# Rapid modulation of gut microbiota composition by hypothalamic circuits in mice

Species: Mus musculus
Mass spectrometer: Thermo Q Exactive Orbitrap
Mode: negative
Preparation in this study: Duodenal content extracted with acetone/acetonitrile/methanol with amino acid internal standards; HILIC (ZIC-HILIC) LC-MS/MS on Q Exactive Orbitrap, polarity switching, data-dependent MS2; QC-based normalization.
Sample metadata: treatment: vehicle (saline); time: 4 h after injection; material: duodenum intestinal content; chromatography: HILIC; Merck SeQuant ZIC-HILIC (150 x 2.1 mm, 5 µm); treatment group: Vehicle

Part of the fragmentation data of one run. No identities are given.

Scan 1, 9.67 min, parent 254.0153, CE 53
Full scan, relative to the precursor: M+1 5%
[61.988, 100]; [65.975, 4]; [70.992, 5]; [124.078, 5]; [182.882, 9]; [191.201, 5]; [206.159, 6]

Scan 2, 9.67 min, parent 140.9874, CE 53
[56.053, 32]; [71.089, 38]; [76.971, 37]; [85.106, 35]; [91.991, 100]

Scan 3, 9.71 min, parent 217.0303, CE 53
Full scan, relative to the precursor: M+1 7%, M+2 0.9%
[73.041, 17]; [130.089, 100]; [143.120, 29]; [187.110, 49]; [207.830, 8]

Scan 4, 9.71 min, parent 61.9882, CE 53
[61.988, 100]

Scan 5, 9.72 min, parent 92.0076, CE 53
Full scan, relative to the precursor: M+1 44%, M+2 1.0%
[52.631, 84]; [61.113, 77]; [63.272, 93]; [69.245, 87]; [71.593, 89]; [74.262, 87]; [87.641, 100]

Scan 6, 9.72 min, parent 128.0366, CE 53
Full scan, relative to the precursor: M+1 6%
[53.178, 7]; [58.647, 6]; [59.879, 9]; [91.992, 13]; [128.037, 100]

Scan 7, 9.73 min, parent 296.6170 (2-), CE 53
[63.246, 8]; [79.958, 100]; [80.966, 99]; [91.989, 20]; [91.994, 14]; [96.961, 31]; [106.982, 14]; [178.801, 9]; [182.055, 9]; [228.758, 11]; [259.719, 9]; [413.899, 11]; [434.267, 10]; [512.271, 69]

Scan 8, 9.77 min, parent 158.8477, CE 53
[61.080, 11]; [88.085, 13]; [91.990, 32]; [99.084, 14]; [103.875, 15]; [158.848, 100]

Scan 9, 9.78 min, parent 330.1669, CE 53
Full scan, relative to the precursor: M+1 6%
[91.991, 48]; [102.058, 67]; [214.156, 44]; [222.865, 43]; [330.167, 100]

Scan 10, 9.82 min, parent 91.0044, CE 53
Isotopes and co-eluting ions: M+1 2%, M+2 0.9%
[53.082, 74]; [57.192, 82]; [66.360, 100]; [78.539, 87]; [79.404, 83]

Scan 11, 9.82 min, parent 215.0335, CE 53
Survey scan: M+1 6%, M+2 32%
[59.014, 39]; [74.103, 26]; [124.829, 26]; [215.033, 100]

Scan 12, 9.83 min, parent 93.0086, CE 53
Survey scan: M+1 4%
[65.008, 43]; [65.014, 76]; [73.014, 50]; [93.010, 100]

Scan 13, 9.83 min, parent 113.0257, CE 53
[68.996, 100]; [85.030, 3]

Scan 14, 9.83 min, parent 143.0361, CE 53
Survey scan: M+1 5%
[56.522, 83]; [57.566, 100]; [103.014, 91]

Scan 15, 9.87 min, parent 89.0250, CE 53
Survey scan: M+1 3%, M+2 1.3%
[57.923, 2]; [59.014, 13]; [71.014, 6]; [72.993, 2]; [89.025, 100]

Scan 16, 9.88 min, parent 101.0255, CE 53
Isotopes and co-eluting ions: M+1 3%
[55.019, 36]; [56.541, 30]; [62.363, 32]; [78.338, 41]; [91.989, 100]

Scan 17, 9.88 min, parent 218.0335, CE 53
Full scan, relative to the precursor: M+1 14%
[54.950, 67]; [63.921, 67]; [91.990, 93]; [94.977, 81]; [137.091, 99]; [140.080, 100]; [177.923, 83]; [188.148, 88]

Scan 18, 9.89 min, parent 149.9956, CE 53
[63.065, 48]; [91.990, 100]; [91.995, 60]; [149.996, 78]

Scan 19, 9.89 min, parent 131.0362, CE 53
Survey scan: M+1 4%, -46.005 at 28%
[65.934, 91]; [68.326, 86]; [70.210, 93]; [86.941, 100]

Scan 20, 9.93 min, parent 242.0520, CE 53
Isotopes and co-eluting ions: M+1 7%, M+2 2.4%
[61.988, 100]

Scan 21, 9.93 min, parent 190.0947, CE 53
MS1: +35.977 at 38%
[75.013, 34]; [91.993, 30]; [98.896, 25]; [99.056, 44]; [110.115, 23]; [127.079, 56]; [138.946, 23]; [172.072, 81]; [190.095, 100]

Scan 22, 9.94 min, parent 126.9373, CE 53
[50.385, 8]; [66.237, 9]; [70.825, 9]; [74.827, 10]; [82.947, 100]

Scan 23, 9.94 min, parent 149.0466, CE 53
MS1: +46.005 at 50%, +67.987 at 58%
[59.014, 100]; [71.014, 94]; [91.990, 78]; [101.032, 59]; [149.048, 82]

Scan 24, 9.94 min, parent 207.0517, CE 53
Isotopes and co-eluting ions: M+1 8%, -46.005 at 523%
[71.014, 73]; [91.993, 100]; [95.072, 50]; [136.852, 53]; [202.798, 53]

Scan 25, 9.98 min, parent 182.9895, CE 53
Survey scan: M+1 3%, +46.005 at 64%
[68.996, 100]; [112.987, 26]

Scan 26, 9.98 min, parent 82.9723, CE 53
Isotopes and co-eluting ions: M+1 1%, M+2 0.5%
[61.612, 33]; [66.959, 100]; [67.162, 36]

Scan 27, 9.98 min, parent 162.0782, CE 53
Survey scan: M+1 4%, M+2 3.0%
[51.747, 45]; [54.332, 49]; [56.294, 63]; [83.178, 56]; [86.524, 66]; [86.732, 67]; [90.413, 60]; [91.990, 100]; [94.856, 63]

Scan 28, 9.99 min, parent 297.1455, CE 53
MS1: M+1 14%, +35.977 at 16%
[68.996, 30]; [72.009, 25]; [79.958, 48]; [81.065, 22]; [82.989, 19]; [91.993, 24]; [93.036, 28]; [96.961, 53]; [102.001, 21]; [119.052, 63]; [163.041, 54]; [169.132, 24]; [180.068, 100]

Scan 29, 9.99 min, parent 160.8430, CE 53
[61.042, 8]; [71.014, 19]; [76.020, 8]; [85.030, 20]; [91.991, 15]; [104.847, 8]; [113.027, 13]; [160.843, 100]

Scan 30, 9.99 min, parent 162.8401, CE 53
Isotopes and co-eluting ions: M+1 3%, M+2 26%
[55.274, 7]; [74.543, 6]; [91.991, 10]; [162.840, 100]

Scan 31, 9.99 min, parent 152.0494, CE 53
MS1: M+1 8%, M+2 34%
[51.266, 39]; [60.990, 54]; [64.497, 47]; [66.404, 49]; [69.211, 50]; [69.589, 43]; [71.211, 41]; [77.713, 54]; [91.993, 100]; [110.385, 48]; [116.460, 59]

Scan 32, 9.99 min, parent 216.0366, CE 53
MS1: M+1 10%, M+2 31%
[50.435, 41]; [55.180, 47]; [66.071, 58]; [66.375, 46]; [66.487, 44]; [68.786, 50]; [78.394, 50]; [86.707, 55]; [87.661, 46]; [91.992, 100]; [109.549, 52]; [206.791, 51]

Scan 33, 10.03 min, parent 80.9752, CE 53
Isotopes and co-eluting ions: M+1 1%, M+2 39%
[52.757, 100]; [60.646, 89]; [60.719, 95]; [66.493, 94]; [68.101, 93]

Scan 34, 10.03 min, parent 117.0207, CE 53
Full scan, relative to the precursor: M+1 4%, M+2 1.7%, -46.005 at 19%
[73.030, 100]; [99.010, 8]; [117.021, 25]

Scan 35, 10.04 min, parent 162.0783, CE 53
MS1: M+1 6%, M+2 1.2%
[60.080, 52]; [91.990, 100]; [97.957, 67]; [107.917, 56]

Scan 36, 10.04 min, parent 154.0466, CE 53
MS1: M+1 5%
[51.191, 80]; [69.220, 100]; [78.051, 92]; [112.022, 87]; [118.266, 93]

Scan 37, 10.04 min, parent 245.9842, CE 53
[61.988, 100]; [68.996, 3]; [92.012, 3]; [244.293, 3]

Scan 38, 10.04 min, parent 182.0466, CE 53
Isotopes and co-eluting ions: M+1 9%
[51.559, 48]; [58.823, 53]; [78.410, 60]; [91.992, 100]; [114.543, 65]; [175.693, 79]

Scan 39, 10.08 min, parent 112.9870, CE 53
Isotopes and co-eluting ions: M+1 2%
[68.996, 100]; [91.992, 2]; [112.987, 3]

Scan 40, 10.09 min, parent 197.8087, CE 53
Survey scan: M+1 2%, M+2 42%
[91.992, 8]; [124.027, 6]; [160.844, 38]; [162.840, 100]; [195.128, 7]; [197.809, 30]

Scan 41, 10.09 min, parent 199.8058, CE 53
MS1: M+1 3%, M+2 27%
[50.962, 19]; [55.049, 23]; [91.989, 22]; [91.995, 26]; [162.840, 100]; [164.837, 74]; [199.807, 42]

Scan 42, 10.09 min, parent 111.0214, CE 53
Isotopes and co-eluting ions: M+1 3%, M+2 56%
[54.293, 12]; [57.027, 14]; [57.750, 12]; [75.576, 16]; [80.002, 17]; [111.022, 100]

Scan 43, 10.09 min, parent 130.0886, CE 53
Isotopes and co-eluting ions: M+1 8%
[50.135, 12]; [53.591, 15]; [67.545, 14]; [88.041, 17]; [91.992, 27]; [109.609, 18]; [130.089, 100]

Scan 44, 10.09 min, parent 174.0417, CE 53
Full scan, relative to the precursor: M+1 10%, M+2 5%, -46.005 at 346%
[86.026, 71]; [91.992, 36]; [114.021, 100]; [114.859, 15]; [174.042, 25]

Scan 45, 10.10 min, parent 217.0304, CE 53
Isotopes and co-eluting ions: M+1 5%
[50.089, 48]; [50.324, 44]; [52.221, 59]; [77.672, 55]; [89.946, 55]; [91.992, 100]; [93.416, 65]

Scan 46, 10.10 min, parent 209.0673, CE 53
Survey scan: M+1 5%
[69.075, 85]; [91.993, 100]; [117.033, 82]; [124.936, 98]; [135.837, 82]; [169.792, 96]; [202.236, 94]

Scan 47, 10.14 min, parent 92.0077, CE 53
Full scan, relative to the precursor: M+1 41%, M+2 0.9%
[52.531, 90]; [62.325, 90]; [66.396, 90]; [70.044, 83]; [74.003, 100]

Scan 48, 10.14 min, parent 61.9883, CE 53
[61.988, 100]

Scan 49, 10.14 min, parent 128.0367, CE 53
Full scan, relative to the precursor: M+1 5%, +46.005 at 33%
[71.092, 5]; [87.035, 5]; [91.992, 12]; [128.037, 100]

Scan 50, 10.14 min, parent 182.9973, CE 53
[68.996, 100]; [80.966, 4]; [101.026, 4]; [112.987, 26]

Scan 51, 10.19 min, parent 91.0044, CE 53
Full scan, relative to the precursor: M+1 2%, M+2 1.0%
[50.962, 83]; [51.790, 85]; [61.393, 100]

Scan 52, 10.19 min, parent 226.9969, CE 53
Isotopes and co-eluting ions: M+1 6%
[59.014, 91]; [71.011, 27]; [71.014, 100]; [91.990, 43]; [99.010, 43]; [111.010, 36]; [112.990, 99]; [147.074, 28]; [226.996, 32]

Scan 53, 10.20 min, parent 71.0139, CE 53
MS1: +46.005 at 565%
[68.135, 15]; [71.014, 100]

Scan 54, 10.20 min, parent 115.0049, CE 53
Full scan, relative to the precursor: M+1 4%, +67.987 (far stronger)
[53.961, 32]; [71.014, 55]; [85.121, 37]; [91.990, 100]; [100.125, 41]; [105.126, 41]

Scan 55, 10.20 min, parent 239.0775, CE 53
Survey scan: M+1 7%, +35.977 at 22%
[51.893, 32]; [52.931, 34]; [69.049, 34]; [76.016, 48]; [82.009, 37]; [91.991, 100]

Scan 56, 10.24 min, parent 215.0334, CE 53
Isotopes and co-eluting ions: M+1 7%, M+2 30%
[56.517, 74]; [61.414, 71]; [178.621, 96]; [189.806, 100]

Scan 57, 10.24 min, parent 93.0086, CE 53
[60.084, 51]; [65.015, 47]; [93.010, 100]

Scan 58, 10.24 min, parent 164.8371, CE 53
[57.034, 15]; [87.989, 13]; [99.882, 14]; [101.026, 93]; [164.838, 100]

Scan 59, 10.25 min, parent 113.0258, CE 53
[68.996, 100]; [85.030, 2]

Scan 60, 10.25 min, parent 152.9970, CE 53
[59.104, 2]; [68.166, 2]; [76.721, 2]; [78.959, 100]; [80.554, 2]; [91.991, 3]; [98.652, 3]; [152.997, 14]

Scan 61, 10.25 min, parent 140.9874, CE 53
[63.916, 67]; [78.055, 74]; [91.991, 100]; [97.006, 70]

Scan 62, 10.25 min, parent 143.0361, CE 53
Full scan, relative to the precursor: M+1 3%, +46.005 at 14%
[57.974, 77]; [91.995, 100]; [122.082, 79]; [136.945, 90]

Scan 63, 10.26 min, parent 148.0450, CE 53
[50.159, 59]; [54.398, 56]; [91.991, 100]

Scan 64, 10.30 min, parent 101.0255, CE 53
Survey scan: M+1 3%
[57.034, 42]; [84.952, 61]; [101.026, 100]

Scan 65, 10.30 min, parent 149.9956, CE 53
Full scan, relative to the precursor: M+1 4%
[55.923, 33]; [66.992, 41]; [91.990, 82]; [149.996, 100]

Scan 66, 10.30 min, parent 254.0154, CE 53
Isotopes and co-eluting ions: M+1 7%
[61.561, 4]; [61.988, 100]; [74.306, 4]; [92.691, 4]; [94.059, 5]; [119.421, 4]; [122.981, 4]

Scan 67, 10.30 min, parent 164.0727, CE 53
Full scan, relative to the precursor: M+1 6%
[51.872, 29]; [60.419, 27]; [66.047, 33]; [68.462, 32]; [73.690, 29]; [81.135, 31]; [86.738, 36]; [88.459, 31]; [91.992, 100]; [108.790, 36]

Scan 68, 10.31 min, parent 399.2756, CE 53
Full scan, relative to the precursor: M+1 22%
[91.988, 100]; [91.993, 93]; [105.904, 41]; [114.978, 44]; [283.102, 51]; [387.840, 50]

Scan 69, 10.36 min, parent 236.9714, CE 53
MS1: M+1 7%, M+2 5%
[50.461, 51]; [53.440, 57]; [66.225, 65]; [68.718, 60]; [70.445, 64]; [74.544, 59]; [91.989, 100]; [124.509, 73]

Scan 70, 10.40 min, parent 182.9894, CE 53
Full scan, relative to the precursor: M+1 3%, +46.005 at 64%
[68.996, 100]; [112.987, 24]

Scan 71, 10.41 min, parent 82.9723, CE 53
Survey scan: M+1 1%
[66.959, 100]

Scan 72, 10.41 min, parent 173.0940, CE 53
[62.011, 19]; [69.913, 18]; [72.878, 19]; [76.971, 28]; [91.989, 27]; [112.990, 49]; [116.073, 97]; [124.853, 22]; [129.105, 67]; [154.949, 89]; [173.094, 100]

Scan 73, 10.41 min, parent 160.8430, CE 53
[57.034, 8]; [57.083, 7]; [71.014, 19]; [85.030, 13]; [91.993, 11]; [95.015, 16]; [160.844, 100]

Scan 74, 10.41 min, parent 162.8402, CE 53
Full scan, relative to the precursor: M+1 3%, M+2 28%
[91.992, 12]; [103.911, 10]; [110.010, 10]; [162.840, 100]

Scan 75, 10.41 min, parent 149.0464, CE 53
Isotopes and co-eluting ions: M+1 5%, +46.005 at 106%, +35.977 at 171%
[59.014, 49]; [71.014, 81]; [90.960, 42]; [91.992, 100]; [123.922, 50]; [134.025, 53]; [149.049, 63]

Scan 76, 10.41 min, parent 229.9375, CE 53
[65.004, 10]; [66.083, 9]; [68.996, 100]; [69.999, 33]; [91.990, 18]; [97.932, 31]; [112.987, 16]; [152.962, 9]; [154.928, 11]

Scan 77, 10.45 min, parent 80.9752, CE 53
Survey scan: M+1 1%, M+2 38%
[54.422, 84]; [60.820, 80]; [62.134, 89]; [65.153, 100]; [66.957, 94]

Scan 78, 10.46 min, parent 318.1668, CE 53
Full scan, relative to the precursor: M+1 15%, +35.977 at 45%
[58.969, 64]; [73.041, 60]; [88.907, 64]; [103.983, 75]; [155.120, 79]; [232.937, 93]; [318.168, 100]

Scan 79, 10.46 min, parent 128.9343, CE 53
[50.222, 22]; [62.590, 24]; [64.492, 25]; [84.944, 100]; [102.948, 24]

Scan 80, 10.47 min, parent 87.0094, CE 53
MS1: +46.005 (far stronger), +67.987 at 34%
[51.858, 91]; [60.338, 82]; [66.128, 91]; [76.858, 100]

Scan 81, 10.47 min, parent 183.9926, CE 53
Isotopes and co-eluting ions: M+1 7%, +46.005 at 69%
[67.056, 17]; [68.996, 100]; [69.999, 60]; [80.005, 19]; [91.992, 33]; [100.138, 16]; [110.852, 19]; [140.107, 17]

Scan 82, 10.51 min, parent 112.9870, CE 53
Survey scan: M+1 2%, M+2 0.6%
[68.996, 100]; [112.987, 4]

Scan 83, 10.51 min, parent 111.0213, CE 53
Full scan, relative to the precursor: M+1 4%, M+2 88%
[53.673, 11]; [67.796, 13]; [68.295, 12]; [79.883, 14]; [91.992, 17]; [98.693, 12]; [111.021, 100]

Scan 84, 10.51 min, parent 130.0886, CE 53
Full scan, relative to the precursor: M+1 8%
[61.011, 12]; [91.989, 48]; [92.861, 15]; [130.089, 100]

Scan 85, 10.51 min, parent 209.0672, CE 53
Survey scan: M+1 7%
[91.993, 100]; [152.812, 32]; [157.934, 38]; [193.226, 32]

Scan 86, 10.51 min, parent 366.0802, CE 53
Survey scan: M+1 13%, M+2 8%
[59.058, 77]; [69.058, 76]; [91.989, 100]; [239.009, 84]

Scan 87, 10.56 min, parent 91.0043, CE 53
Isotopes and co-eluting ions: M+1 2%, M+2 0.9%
[51.072, 79]; [57.484, 77]; [58.424, 87]; [79.299, 100]

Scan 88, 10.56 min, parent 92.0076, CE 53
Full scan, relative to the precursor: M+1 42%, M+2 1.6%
[56.855, 97]; [71.492, 87]; [72.776, 91]; [77.359, 100]

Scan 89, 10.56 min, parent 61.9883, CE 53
[61.988, 100]

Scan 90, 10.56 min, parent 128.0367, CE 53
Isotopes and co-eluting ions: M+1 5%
[51.407, 4]; [53.055, 4]; [56.740, 4]; [59.235, 4]; [65.237, 4]; [66.300, 4]; [68.850, 4]; [91.991, 6]; [107.557, 4]; [122.241, 4]; [128.037, 100]

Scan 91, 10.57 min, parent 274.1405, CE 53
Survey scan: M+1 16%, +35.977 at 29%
[56.027, 50]; [58.077, 69]; [88.041, 71]; [91.993, 76]; [274.141, 100]
